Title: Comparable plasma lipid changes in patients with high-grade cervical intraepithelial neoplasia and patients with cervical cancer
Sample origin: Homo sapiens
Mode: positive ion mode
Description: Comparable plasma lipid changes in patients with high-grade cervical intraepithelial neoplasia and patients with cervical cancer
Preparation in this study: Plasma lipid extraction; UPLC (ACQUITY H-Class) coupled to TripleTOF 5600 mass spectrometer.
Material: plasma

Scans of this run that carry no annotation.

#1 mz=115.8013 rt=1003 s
74.099 <100%>
72.082 <6%>

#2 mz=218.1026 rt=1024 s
218.105 <23%>
218.099 <15%>
176.088 <8%>
159.013 <8%>
158.012 <100%>
158.008 <58%>
98.979 <15%>
98.976 <19%>

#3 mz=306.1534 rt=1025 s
306.156 <100%>
306.151 <89%>
289.278 <11%>
289.239 <11%>
213.093 <5%>
59.069 <5%>
59.063 <5%>

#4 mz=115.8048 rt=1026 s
74.098 <100%>
72.082 <4%>

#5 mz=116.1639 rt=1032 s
74.098 <100%>
72.082 <6%>

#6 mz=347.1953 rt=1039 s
347.197 <100%>
347.191 <84%>
330.341 <8%>

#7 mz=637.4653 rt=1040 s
637.541 <65%>
637.533 <60%>
637.519 <96%>
637.512 <71%>
637.487 <50%>
637.480 <60%>
637.473 <100%>
637.462 <75%>
637.323 <50%>
637.309 <75%>
637.302 <90%>
637.294 <54%>
637.284 <40%>
637.248 <46%>

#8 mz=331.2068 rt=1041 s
331.207 <100%>
314.168 <21%>
254.990 <21%>
253.000 <65%>
176.988 <28%>
174.992 <28%>
98.985 <44%>

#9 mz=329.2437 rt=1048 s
329.245 <100%>
252.999 <30%>
252.993 <15%>
251.001 <20%>
176.986 <30%>
174.996 <20%>
174.990 <35%>
98.987 <30%>
98.980 <10%>

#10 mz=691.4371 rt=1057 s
691.447 <33%>
691.440 <79%>
691.429 <100%>
413.284 <33%>
413.272 <99%>
413.266 <99%>
413.258 <59%>
301.150 <26%>
301.141 <46%>
301.119 <20%>

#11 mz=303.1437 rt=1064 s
303.147 <100%>
285.216 <5%>
59.064 <5%>
57.072 <2%>

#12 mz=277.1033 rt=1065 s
277.105 <92%>
277.100 <100%>
221.114 <8%>
218.997 <12%>
173.026 <8%>
59.051 <4%>

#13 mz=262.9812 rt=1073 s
262.983 <57%>
262.978 <100%>
164.915 <5%>
104.996 <11%>
104.992 <11%>

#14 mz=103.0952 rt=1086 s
103.096 <100%>
103.093 <91%>
61.050 <54%>
60.084 <37%>
60.052 <28%>
60.047 <54%>

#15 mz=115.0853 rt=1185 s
115.087 <95%>
115.084 <100%>
73.043 <16%>
73.038 <11%>
69.076 <5%>
69.071 <5%>
68.074 <5%>
58.065 <5%>
55.022 <5%>
53.047 <5%>
